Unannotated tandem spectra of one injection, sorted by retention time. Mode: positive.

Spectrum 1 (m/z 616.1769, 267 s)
strong (>30%): 498.150 557.163 616.176
medium (5-30%): 558.164
weak (<5%): 61.908 92.021 497.146 499.152

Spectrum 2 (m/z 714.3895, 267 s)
strong (>30%): 83.050 181.026 313.119 369.182 613.269 669.331
medium (5-30%): 57.071 147.117 189.031 227.047 283.109 557.206 670.333 714.389

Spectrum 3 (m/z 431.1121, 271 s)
strong (>30%): 116.968 195.036 237.083
medium (5-30%): 59.061 60.082
weak (<5%): 81.071 85.066 92.024 93.071 119.086 134.979 237.104 394.293 413.345

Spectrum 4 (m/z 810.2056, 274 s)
strong (>30%): 557.164 616.177
medium (5-30%): 498.150 558.166 617.178
weak (<5%): 615.180 810.205

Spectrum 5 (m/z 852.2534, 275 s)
strong (>30%): 557.163 616.177
medium (5-30%): 498.149 617.182 852.245
weak (<5%): 558.163

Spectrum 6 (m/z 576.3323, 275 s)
strong (>30%): 119.086
medium (5-30%): 133.065 195.036 263.128 531.274
weak (<5%): 69.034 83.050 92.021 107.086 120.089 135.081 184.073 397.200

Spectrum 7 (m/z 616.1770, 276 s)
strong (>30%): 557.163 616.177
medium (5-30%): 498.150 558.165
weak (<5%): 61.907 89.060 92.022 116.968 195.036 499.155 543.148

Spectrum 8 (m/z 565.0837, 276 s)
strong (>30%): 116.968 195.036 371.054
medium (5-30%): 89.060 268.950 310.996 329.007
weak (<5%): 92.021 133.086 159.015 196.040 353.045 372.057 547.331

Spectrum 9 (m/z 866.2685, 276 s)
strong (>30%): 630.192
medium (5-30%): 498.151 557.163 571.178 631.196 866.256
weak (<5%): 70.022 499.154 558.167

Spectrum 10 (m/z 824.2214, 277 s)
strong (>30%): 630.192
medium (5-30%): 498.150 557.163 571.179 631.195
weak (<5%): 70.022 499.154 558.169 572.181 824.221

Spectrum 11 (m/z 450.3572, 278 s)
strong (>30%): 60.082
medium (5-30%): 59.061 149.023 184.074
weak (<5%): 57.071 71.086 73.029 89.060 95.086 137.046 167.034 321.030 377.092

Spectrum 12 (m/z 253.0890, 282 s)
strong (>30%): 59.061 116.968 195.036
medium (5-30%): 108.927 126.937 132.963 168.984
weak (<5%): 150.956

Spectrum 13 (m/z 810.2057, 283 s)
strong (>30%): 557.164 616.176
medium (5-30%): 184.073 498.150 558.166 617.179
weak (<5%): 810.203

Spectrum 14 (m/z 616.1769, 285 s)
strong (>30%): 498.149 557.164 616.177
medium (5-30%): 92.022 146.981 159.028 217.018 421.254 547.359 558.167
weak (<5%): 89.060 422.262 499.153 548.359

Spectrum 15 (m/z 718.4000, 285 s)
strong (>30%): 184.073
medium (5-30%): 86.097 125.000 524.371
weak (<5%): 60.082 104.107 525.374

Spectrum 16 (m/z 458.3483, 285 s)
strong (>30%): 137.046
medium (5-30%): 59.061 60.082

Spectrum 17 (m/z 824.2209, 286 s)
strong (>30%): 630.192
medium (5-30%): 498.150 557.163 571.179 631.195
weak (<5%): 70.022 499.154 558.165 572.181 629.197 824.218

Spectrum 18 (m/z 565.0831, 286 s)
strong (>30%): 116.968 195.036 371.054
medium (5-30%): 89.060 268.950 310.997 329.007
weak (<5%): 92.022 118.984 133.086 184.856 196.039 372.058 547.332

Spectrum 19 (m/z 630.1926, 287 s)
strong (>30%): 498.150 630.192
medium (5-30%): 499.155 557.163 571.179
weak (<5%): 70.018 70.022 100.113 119.086 217.018 497.148 498.224 558.165 572.182

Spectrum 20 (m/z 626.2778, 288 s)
strong (>30%): 217.018
medium (5-30%): 396.273 432.248
weak (<5%): 73.029 92.020 218.021 433.251

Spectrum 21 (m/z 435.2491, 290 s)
strong (>30%): 396.272 397.275 435.250
medium (5-30%): 71.086 149.023 170.042 360.323 398.277
weak (<5%): 67.055 69.070 81.070 95.086 399.279

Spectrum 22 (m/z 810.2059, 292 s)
strong (>30%): 557.163 616.177
medium (5-30%): 184.073 498.151 617.176 810.199
weak (<5%): 558.162

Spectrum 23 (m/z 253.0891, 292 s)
strong (>30%): 59.061 108.927 116.968 195.036
medium (5-30%): 132.963 168.984
weak (<5%): 126.937 150.956 193.003

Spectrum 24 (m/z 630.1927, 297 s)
strong (>30%): 104.107 498.150 630.193
medium (5-30%): 105.111 499.156 557.164 571.180
weak (<5%): 70.022 73.029 86.097 89.060 203.008 523.482 558.168

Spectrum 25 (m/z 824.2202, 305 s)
strong (>30%): 630.192
medium (5-30%): 498.150 557.163 571.179 631.195
weak (<5%): 70.022 92.020 558.164 824.218

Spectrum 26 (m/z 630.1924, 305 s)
strong (>30%): 331.103 630.190
medium (5-30%): 92.024 104.107 195.036 332.105 343.102 498.150 557.164 571.178
weak (<5%): 70.022 497.145 499.153 558.172

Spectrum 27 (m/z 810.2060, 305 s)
strong (>30%): 557.163 616.177
medium (5-30%): 104.107 184.073 498.149 617.181 810.203
weak (<5%): 558.164 615.461 616.071 616.278

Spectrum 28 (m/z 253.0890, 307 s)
strong (>30%): 59.061 116.968 195.036
medium (5-30%): 108.927 132.963 168.984
weak (<5%): 126.937 150.956 193.002

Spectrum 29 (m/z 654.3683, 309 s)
strong (>30%): 165.031 353.188 637.342
medium (5-30%): 57.071 147.117 173.035 229.099 241.062 297.125 354.189 525.221 581.283 638.344
weak (<5%): 239.083

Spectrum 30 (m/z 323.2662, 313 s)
strong (>30%): 83.022 323.266
medium (5-30%): 69.071 92.024 240.268 263.234
weak (<5%): 87.045 92.018 109.101 119.124 283.272

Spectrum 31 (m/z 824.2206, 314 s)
strong (>30%): 630.192
medium (5-30%): 498.150 557.162 571.179 631.197
weak (<5%): 70.022 92.019 92.024 630.086 824.224

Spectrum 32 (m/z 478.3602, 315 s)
strong (>30%): 116.968 195.036
medium (5-30%): 284.331
weak (<5%): 196.039

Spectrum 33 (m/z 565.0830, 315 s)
strong (>30%): 116.968 195.036 371.054
medium (5-30%): 89.060 133.086 268.950 329.008
weak (<5%): 59.061 60.081 118.984 184.856 310.996 372.058 547.331

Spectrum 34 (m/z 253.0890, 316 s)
strong (>30%): 59.061 116.968 195.036
medium (5-30%): 108.927 126.937 132.963 168.984
weak (<5%): 95.086 150.956

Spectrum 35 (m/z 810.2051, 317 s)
strong (>30%): 557.164 616.176
medium (5-30%): 184.073 498.148 558.165 617.178
weak (<5%): 92.019 92.025 810.206

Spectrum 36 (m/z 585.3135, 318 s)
strong (>30%): 116.968 195.036 299.139
weak (<5%): 59.050 73.029 92.021 134.978 196.040 271.144 300.141 540.384 541.384

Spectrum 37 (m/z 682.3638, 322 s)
strong (>30%): 637.305
medium (5-30%): 57.071 83.050 147.117 449.148 581.240 638.306 682.363
weak (<5%): 393.086 489.358

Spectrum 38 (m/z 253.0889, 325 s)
strong (>30%): 59.061 116.968 195.036
medium (5-30%): 108.927 132.963 168.984
weak (<5%): 126.937 150.956 193.003 197.064

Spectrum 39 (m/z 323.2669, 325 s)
strong (>30%): 83.022 323.266
medium (5-30%): 240.268 263.234 283.274
weak (<5%): 57.071 62.982 69.071 71.086 81.071 83.086 92.023 202.202 282.277

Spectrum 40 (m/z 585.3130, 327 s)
strong (>30%): 116.968 195.036 299.139
weak (<5%): 60.081 134.979 152.989 196.040 271.145 300.142

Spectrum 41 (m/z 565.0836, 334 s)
strong (>30%): 116.968 195.036 371.054
medium (5-30%): 89.060 268.950 310.997 329.007
weak (<5%): 60.081 118.984 133.086 134.979 159.015 184.856 372.059

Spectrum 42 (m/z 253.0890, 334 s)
strong (>30%): 59.061 116.968 195.036
medium (5-30%): 108.927 126.937 132.963 168.984

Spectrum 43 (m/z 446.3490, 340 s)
strong (>30%): 137.046
medium (5-30%): 59.061 60.082 149.023
weak (<5%): 60.056 71.086 85.102 181.009

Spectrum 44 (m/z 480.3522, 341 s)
strong (>30%): 124.048 182.065 480.352
medium (5-30%): 95.022 110.033 139.059 183.073
weak (<5%): 67.027 83.022

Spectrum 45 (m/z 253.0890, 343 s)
strong (>30%): 59.061 116.968 195.036
medium (5-30%): 108.927
weak (<5%): 132.963 168.984

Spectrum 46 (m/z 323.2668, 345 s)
strong (>30%): 83.022 323.267
medium (5-30%): 62.983 240.268 263.235 282.279 283.275
weak (<5%): 69.071 83.086 92.022

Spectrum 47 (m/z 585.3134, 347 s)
strong (>30%): 116.968 195.036
medium (5-30%): 299.139
weak (<5%): 59.061 60.082 134.979 196.040 217.018

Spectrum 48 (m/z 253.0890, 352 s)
strong (>30%): 59.061 116.968 195.036
medium (5-30%): 108.927 132.963 168.984
weak (<5%): 92.020 126.937 150.956 193.003

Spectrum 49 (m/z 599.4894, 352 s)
strong (>30%): 292.202 554.431
medium (5-30%): 57.071 208.145 209.128 218.129 293.205 470.375 536.421 555.434 599.491
weak (<5%): 92.025 125.071 126.055

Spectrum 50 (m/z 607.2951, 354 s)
strong (>30%): 217.018 413.266
medium (5-30%): 89.060 116.968
weak (<5%): 59.061 100.112 133.085 195.036 218.022 301.141 370.428 414.271 562.374 593.836

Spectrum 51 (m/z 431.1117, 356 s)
strong (>30%): 116.968 195.036 237.083
medium (5-30%): 134.979
weak (<5%): 60.082 81.070 85.066 92.020 92.025 95.086 120.081

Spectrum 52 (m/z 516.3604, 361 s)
strong (>30%): 59.061 60.082 345.161 401.224 457.286
medium (5-30%): 289.099 402.227 458.291 516.358
weak (<5%): 57.071 92.022 346.164

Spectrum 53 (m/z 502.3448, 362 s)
strong (>30%): 345.161 401.224 457.286
medium (5-30%): 289.098 402.227 458.289 502.343
weak (<5%): 57.070 133.065 177.091 346.165

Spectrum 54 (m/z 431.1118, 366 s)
strong (>30%): 116.968 195.036 237.083
medium (5-30%): 92.019 134.979 174.148
weak (<5%): 57.071 60.081 85.065 92.025 98.097 156.138 196.041 297.277

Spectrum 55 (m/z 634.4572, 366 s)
strong (>30%): 120.081 180.102
medium (5-30%): 410.305
weak (<5%): 92.021 121.085 195.036 382.310

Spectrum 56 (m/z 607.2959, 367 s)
strong (>30%): 217.018 413.266
medium (5-30%): 89.060 328.161 590.387
weak (<5%): 58.066 59.061 100.112 133.086 195.036 218.022 301.140 326.161 428.311

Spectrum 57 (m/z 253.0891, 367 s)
strong (>30%): 59.061 108.927 116.968 195.036
medium (5-30%): 132.963 168.984
weak (<5%): 126.937

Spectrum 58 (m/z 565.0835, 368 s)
strong (>30%): 116.968 195.036 371.054
medium (5-30%): 89.060 268.949 329.008
weak (<5%): 118.984 133.086 134.979 159.015 184.856 192.897 196.040 310.996

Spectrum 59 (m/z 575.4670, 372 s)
strong (>30%): 67.055 69.070 81.070 93.070 95.086 107.086 109.102 121.101 279.232 461.360 557.455 575.461
medium (5-30%): 139.112 195.036

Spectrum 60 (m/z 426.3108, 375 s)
strong (>30%): 390.334 426.311
medium (5-30%): 376.321 391.338

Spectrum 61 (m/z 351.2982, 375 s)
strong (>30%): 83.022 324.151 351.298
medium (5-30%): 268.300 281.132 291.266
weak (<5%): 58.066 109.045 123.024 138.071 150.071 179.098 191.098 212.087

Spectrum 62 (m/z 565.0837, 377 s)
strong (>30%): 116.968 195.036 371.054
medium (5-30%): 268.949 310.997 329.007
weak (<5%): 89.060 118.984 133.086 159.015 184.856 196.039 353.044 372.058

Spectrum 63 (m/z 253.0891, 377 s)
strong (>30%): 59.061 108.927 116.968 195.036
medium (5-30%): 126.937 132.963 168.984
weak (<5%): 150.955 150.973 193.003 211.030

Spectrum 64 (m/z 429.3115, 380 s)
strong (>30%): 390.334 391.337
medium (5-30%): 165.091 376.317 392.340 429.311
weak (<5%): 59.062 377.322 393.343

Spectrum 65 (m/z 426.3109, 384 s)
strong (>30%): 390.334 426.311
medium (5-30%): 376.318 391.338

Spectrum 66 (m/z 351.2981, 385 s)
strong (>30%): 83.022 324.151 351.298
medium (5-30%): 92.023 109.045 123.024 150.071 171.120 191.098 212.086 266.109 268.299 281.132 291.266

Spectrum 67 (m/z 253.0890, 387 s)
strong (>30%): 59.061 108.927 116.968 195.036
medium (5-30%): 132.963 150.956 168.984
weak (<5%): 126.937 193.003 211.030

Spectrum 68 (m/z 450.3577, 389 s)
strong (>30%): 60.082
medium (5-30%): 59.061 71.086 149.023
weak (<5%): 57.071 89.060 92.022 167.034

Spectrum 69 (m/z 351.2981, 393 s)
strong (>30%): 83.022 324.150 351.298
medium (5-30%): 123.024 171.120 268.299 281.133 291.266
weak (<5%): 109.045 150.071 179.098 212.087 253.114 311.306

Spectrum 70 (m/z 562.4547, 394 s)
strong (>30%): 116.968 195.036 237.083 326.378
medium (5-30%): 134.979 368.425
weak (<5%): 92.021 152.989 327.380

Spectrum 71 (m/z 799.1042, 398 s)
strong (>30%): 217.018
medium (5-30%): 184.073 411.047
weak (<5%): 86.097

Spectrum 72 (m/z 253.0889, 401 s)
strong (>30%): 59.061 108.927 116.968 195.036
medium (5-30%): 126.937 132.963 168.984
weak (<5%): 98.985 150.956 193.003 211.031

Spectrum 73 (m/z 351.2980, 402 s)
strong (>30%): 83.022 324.150 351.298
medium (5-30%): 123.024 268.299 281.133 291.265
weak (<5%): 58.066 70.066 83.061 171.119 179.098 191.098 212.087

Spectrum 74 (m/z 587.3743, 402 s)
strong (>30%): 116.968 195.036 217.018
medium (5-30%): 92.021 196.040 393.036 393.344
weak (<5%): 117.972

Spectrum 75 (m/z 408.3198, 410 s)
strong (>30%): 408.320
medium (5-30%): 67.027 110.033 348.287
weak (<5%): 69.070 81.070 83.022 92.021 95.086 109.102 111.041 215.002 217.018 348.247

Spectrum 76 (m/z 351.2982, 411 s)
strong (>30%): 83.022 351.298
medium (5-30%): 291.265 324.151
weak (<5%): 268.300

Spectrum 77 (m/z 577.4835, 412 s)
strong (>30%): 67.055 69.071 81.070 83.086 93.070 95.086 97.102 107.086 109.102 119.086 121.101 203.127 559.473 577.476

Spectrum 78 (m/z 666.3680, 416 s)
strong (>30%): 621.310
medium (5-30%): 57.070 69.035 147.117 223.052 244.997 271.205 279.114 433.154 453.123 509.185 565.247 622.314 666.368

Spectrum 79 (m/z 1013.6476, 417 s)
strong (>30%): 393.036 643.292
medium (5-30%): 217.018 393.344 394.440 644.295
weak (<5%): 324.938 394.042

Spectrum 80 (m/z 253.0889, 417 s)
strong (>30%): 59.061 116.968 195.036
medium (5-30%): 108.927 168.984
weak (<5%): 132.963

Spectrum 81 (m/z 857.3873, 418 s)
strong (>30%): 116.968 195.036 237.083
medium (5-30%): 134.978
weak (<5%): 104.071 152.989 184.073 196.040 236.167 238.087

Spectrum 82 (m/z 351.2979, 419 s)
strong (>30%): 83.022 351.298
medium (5-30%): 268.300 291.265 324.152
weak (<5%): 92.023 281.132 311.305

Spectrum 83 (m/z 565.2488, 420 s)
strong (>30%): 57.071 116.968 195.036 223.052 279.114 509.185 565.249
medium (5-30%): 120.081 215.143 241.063 271.205 335.177 371.054 453.122

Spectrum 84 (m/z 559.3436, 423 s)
strong (>30%): 217.018
medium (5-30%): 319.223 365.313
weak (<5%): 69.070 81.070 93.070 95.086

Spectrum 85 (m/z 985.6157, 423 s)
strong (>30%): 643.292
medium (5-30%): 365.314 644.296

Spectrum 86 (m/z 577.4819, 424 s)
strong (>30%): 55.055 67.055 69.071 81.070 83.086 93.070 95.086 97.102 109.101 121.101 139.112 203.128 559.472
medium (5-30%): 92.023

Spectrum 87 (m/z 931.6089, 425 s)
strong (>30%): 223.052 268.299 621.310
medium (5-30%): 147.117 215.143 271.205 279.114 311.306 433.155 453.122 509.185 565.246 622.313
weak (<5%): 335.177

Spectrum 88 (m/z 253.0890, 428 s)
strong (>30%): 59.061 108.927 116.968 195.036
medium (5-30%): 126.937 132.963 168.984
weak (<5%): 98.985 193.003 211.031

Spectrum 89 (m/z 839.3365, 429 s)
strong (>30%): 217.018 645.308
medium (5-30%): 92.022 646.311
weak (<5%): 165.031 184.073 353.188

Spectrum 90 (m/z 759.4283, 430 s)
strong (>30%): 116.968 184.073 195.036
medium (5-30%): 86.097
weak (<5%): 73.029 92.024 134.979 185.077

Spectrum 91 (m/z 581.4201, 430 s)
strong (>30%): 564.393
medium (5-30%): 57.071 59.061 60.082 242.105 243.089 326.163 565.397
weak (<5%): 252.089 480.332

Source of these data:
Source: Homo sapiens
MS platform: Q-Exactive MS
Study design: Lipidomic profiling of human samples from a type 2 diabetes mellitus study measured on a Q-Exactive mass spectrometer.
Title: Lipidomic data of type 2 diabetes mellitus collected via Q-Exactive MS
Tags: metabolomics
Repository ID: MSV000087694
